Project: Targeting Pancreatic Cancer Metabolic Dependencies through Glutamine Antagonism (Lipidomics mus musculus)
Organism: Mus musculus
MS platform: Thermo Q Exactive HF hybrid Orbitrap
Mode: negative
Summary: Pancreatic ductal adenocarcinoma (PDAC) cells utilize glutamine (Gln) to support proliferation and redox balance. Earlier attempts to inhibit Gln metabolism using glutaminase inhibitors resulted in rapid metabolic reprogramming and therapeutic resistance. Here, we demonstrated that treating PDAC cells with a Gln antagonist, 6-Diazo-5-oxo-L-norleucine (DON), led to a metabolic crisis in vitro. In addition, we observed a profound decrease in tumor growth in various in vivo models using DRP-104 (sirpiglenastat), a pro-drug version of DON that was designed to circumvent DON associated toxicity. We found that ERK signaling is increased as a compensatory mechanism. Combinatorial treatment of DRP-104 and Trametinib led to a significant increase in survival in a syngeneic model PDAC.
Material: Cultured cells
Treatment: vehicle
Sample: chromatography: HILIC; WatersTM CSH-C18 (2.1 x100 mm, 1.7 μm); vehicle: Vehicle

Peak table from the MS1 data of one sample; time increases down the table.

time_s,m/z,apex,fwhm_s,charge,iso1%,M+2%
1100,919.754,1.6e4,6,-,-,-
1100,624.578,1.5e4,87,-,-,-
1100,357.122,1.3e4,78,-,-,-
1100,351.181,1.3e4,90,-,-,-
1100,447.064,9.0e3,104,-,-,-
1100,463.183,7.4e3,62,-,-,-
1102,920.758,2.5e4,6,1,51,-
1102,450.245,1.5e4,65,-,-,-
1102,479.265,1.3e4,95,-,-,-
1102,779.596,1.0e4,51,-,-,-
1102,477.344,9.0e3,103,-,-,-
1102,414.147,6.7e3,55,-,-,-
1104,517.394,1.6e4,79,-,-,-
1104,391.430,1.5e4,26,-,-,-
1104,473.219,1.4e4,95,-,-,-
1104,539.505,9.7e3,94,-,-,-
1104,1040.711,8.7e3,56,1,86,-
1104,528.427,7.8e3,83,-,-,-
1104,675.631,7.1e3,44,-,-,-
1104,413.271,6.7e3,155,-,-,-
1105,941.794,3.5e4,6,-,-,-
1105,465.325,3.0e4,113,-,-,-
1105,951.825,2.6e4,13,-,-,-
1105,422.214,1.8e4,86,-,-,-
1105,630.369,1.4e4,44,-,-,-
1105,943.793,1.1e4,6,-,-,-
1105,993.836,9.6e3,11,-,-,-
1105,1180.866,9.0e3,70,-,-,-
1105,490.202,7.4e3,53,-,-,-
1106,508.374,1.9e4,93,-,-,-
1106,352.255,1.3e4,192,-,-,-
1106,895.683,1.2e4,45,-,-,-
1106,375.179,9.2e3,72,-,-,-
1106,449.133,8.1e3,25,-,-,-
1107,487.227,2.1e4,192,-,-,-
1107,754.551,6.6e3,34,-,-,-
1109,684.435,8.7e3,72,-,-,-
1109,555.214,7.3e3,89,-,-,-
1109,682.512,6.8e3,14,-,-,-
1110,1119.869,9.1e3,26,-,-,-
